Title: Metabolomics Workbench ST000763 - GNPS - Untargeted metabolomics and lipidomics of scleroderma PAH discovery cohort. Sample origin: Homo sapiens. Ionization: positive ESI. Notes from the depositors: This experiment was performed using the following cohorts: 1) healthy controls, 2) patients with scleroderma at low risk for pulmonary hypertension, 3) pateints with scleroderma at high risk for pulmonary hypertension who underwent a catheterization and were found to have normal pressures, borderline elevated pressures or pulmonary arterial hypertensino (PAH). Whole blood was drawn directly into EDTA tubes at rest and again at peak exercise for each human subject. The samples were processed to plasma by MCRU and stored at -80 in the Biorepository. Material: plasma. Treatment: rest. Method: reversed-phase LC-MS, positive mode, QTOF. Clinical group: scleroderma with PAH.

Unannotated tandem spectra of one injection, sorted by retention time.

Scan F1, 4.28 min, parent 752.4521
752.4530   100.0
653.3321   18.9
88.1124   11.3
670.4969   7.0
611.4092   3.7
654.5308   3.3
692.3892   3.0
665.3638   3.0
447.1682   1.9
672.5344   1.6

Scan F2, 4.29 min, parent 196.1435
154.9775   100.0
196.1450   93.3
113.9507   93.2
112.0501   39.5
154.0991   31.5
179.0958   30.4
154.0903   17.9
69.9632   15.5
71.9434   11.7
179.0856   11.0

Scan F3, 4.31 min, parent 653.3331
653.3384   100.0
447.1790   11.6
594.4443   5.3
413.2646   4.6
262.9760   3.7
339.1722   3.0
593.4229   2.9
593.3437   2.7
184.0637   2.5
470.4479   2.4

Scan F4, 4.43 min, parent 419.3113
149.0232   100.0
275.1640   20.8
71.0867   19.2
127.1487   17.2
293.1734   16.4
360.3188   11.8
85.1024   10.0
336.1648   8.8
57.0727   7.6
167.0344   7.3

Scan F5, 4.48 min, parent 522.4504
522.4529   100.0
88.1133   46.1
132.1367   15.5
487.4123   8.3
487.3618   7.9
419.3936   5.1
435.2738   4.3
416.2940   2.7
372.9700   2.4
504.4427   2.2

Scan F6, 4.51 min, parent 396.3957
59.0627   100.0
379.3704   31.5
338.3405   22.8
379.3017   8.7
295.2042   8.5
225.1627   5.4
351.3454   5.0
196.1088   5.0
295.1837   4.6
88.1135   4.2

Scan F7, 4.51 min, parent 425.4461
88.1122   100.0
425.4461   38.5
408.3412   15.3
407.2380   10.7
240.1497   10.0
365.3525   6.5
338.2407   5.6
102.1312   4.5
327.2904   4.1
325.1356   4.1

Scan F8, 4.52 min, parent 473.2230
417.1591   100.0
473.2213   45.6
361.0962   11.5
147.0203   11.4
305.0338   5.5
165.0298   4.9
229.0027   4.4
147.1163   3.8
210.9917   3.2
159.0191   1.8

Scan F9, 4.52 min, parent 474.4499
418.1612   100.0
417.1597   21.3
147.0198   8.4
362.0988   8.4
361.0979   4.3
165.0305   3.5
229.0007   3.5
306.0356   3.1
148.0228   2.7
305.0331   2.6

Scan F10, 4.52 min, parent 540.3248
540.3189   100.0
330.1238   93.0
523.1086   22.7
182.0611   16.2
149.0714   10.6
223.0688   5.3
281.0525   3.9
199.1506   3.3
120.0781   3.2
177.0876   3.1

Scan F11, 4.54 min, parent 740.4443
723.3743   100.0
653.3535   95.0
88.1102   57.3
350.3309   38.3
619.4019   27.8
517.2156   25.4
104.1041   22.8
184.0765   10.1
350.3403   7.0
350.3508   7.0

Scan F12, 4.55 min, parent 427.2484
427.2528   100.0
179.0021   13.9
247.0637   13.3
164.9859   7.7
261.0799   4.6
329.1370   3.5
88.1134   2.6
194.9940   2.2
176.9887   1.4
135.0293   0.9

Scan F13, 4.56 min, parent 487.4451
487.4398   100.0
97.0772   76.2
469.3618   65.4
59.0636   56.6
88.1115   47.8
427.2448   23.4
427.2660   23.4
197.1208   21.2
319.1432   20.2
257.1858   18.2

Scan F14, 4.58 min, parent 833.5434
833.5424   100.0
417.1582   75.1
592.2661   12.7
219.1756   7.3
648.3251   6.8
815.5616   6.3
279.1163   5.3
704.3782   5.2
335.1816   4.7
486.2441   4.2

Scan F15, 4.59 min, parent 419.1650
419.1628   100.0
149.0229   42.9
337.1863   10.5
363.0912   10.3
71.0865   10.0
293.1757   9.9
275.1632   9.1
279.1163   7.7
127.1493   6.3
85.1031   5.6

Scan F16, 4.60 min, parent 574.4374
574.4398   100.0
557.4614   24.5
557.3254   22.1
102.1290   19.4
557.3469   19.1
521.4329   9.5
501.2614   8.5
501.2919   4.6
184.1781   3.8
427.3120   2.9

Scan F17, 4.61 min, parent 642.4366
625.3201   100.0
625.4063   16.1
642.4330   13.1
569.2596   12.5
513.1913   11.1
505.3504   8.4
512.1968   7.1
385.2903   6.5
624.3210   5.5
621.3022   3.8

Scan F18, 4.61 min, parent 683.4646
623.3161   100.0
511.1892   15.2
622.3125   14.7
567.2549   13.4
510.1869   9.9
566.2521   5.6
624.4358   5.2
500.4428   3.5
621.3084   3.2
509.1824   2.7

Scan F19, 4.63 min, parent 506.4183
489.3103   100.0
88.1146   94.7
506.4218   51.4
377.1698   19.0
377.1958   12.7
88.0764   3.1

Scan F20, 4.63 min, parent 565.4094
509.1853   100.0
453.1219   26.8
223.0520   21.9
279.1146   15.2
335.1751   9.4
271.2046   6.7
397.0572   5.1
215.1426   4.0
297.1240   2.9
241.0619   2.5

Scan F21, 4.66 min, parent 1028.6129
621.3093   100.0
638.3365   36.7
1028.6096   15.6
565.2475   7.9
509.1848   4.8
391.2825   1.7
335.1779   1.1

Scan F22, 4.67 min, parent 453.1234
453.1241   100.0
223.0495   23.4
397.0634   13.2
205.0428   6.3
397.0476   2.7
141.0689   2.7
239.0462   2.6
187.0387   2.1
279.1171   1.9
128.0632   1.7

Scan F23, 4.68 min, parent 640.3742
623.3149   100.0
567.2535   31.2
511.1908   27.2
510.1889   17.5
566.2513   9.6
455.1292   7.8
622.3136   6.6
454.1256   5.7
336.1814   5.4
337.1841   4.3

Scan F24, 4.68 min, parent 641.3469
624.3176   100.0
641.3445   19.3
512.1923   18.0
568.2559   16.8
511.1913   11.7
567.2513   5.6
623.3147   5.3
455.1285   3.5
456.1310   3.4
510.1885   2.6

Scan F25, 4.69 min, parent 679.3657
679.3605   100.0
621.3098   14.5
59.0636   14.1
509.1825   4.3
565.2432   2.6
677.1924   1.1
453.1211   0.9
335.1779   0.8
279.1114   0.6

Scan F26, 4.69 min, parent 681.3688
621.3080   100.0
565.2472   40.8
509.1846   37.8
453.1224   11.7
335.1778   11.7
681.3726   9.4
279.1150   7.8
271.2062   6.9
223.0524   5.6
622.3165   3.0

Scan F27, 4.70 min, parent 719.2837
719.2758   100.0
184.0730   39.4
701.5543   4.1
659.2601   3.0
463.3290   1.9
99.0925   1.6
125.0009   1.1
325.0849   0.9
367.0983   0.9
717.2833   0.8

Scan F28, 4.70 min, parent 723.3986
622.3118   100.0
102.1285   67.8
621.3093   17.3
103.1315   13.4
510.1853   6.2
566.2498   5.1
509.1866   3.7
101.1078   2.2
103.0878   2.1
60.0833   1.7

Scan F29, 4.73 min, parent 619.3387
337.1593   100.0
602.3425   69.3
574.3279   58.0
559.3078   42.9
477.1606   39.7
431.1384   25.1
565.2517   24.0
321.1642   21.7
267.1127   19.8
589.3071   19.6

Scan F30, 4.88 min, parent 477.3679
477.3722   100.0
59.0630   30.7
417.1602   20.1
335.1764   8.7
445.3673   8.0
361.0962   6.1
279.1102   4.0
460.2780   3.7
215.1438   2.9
271.2056   2.8
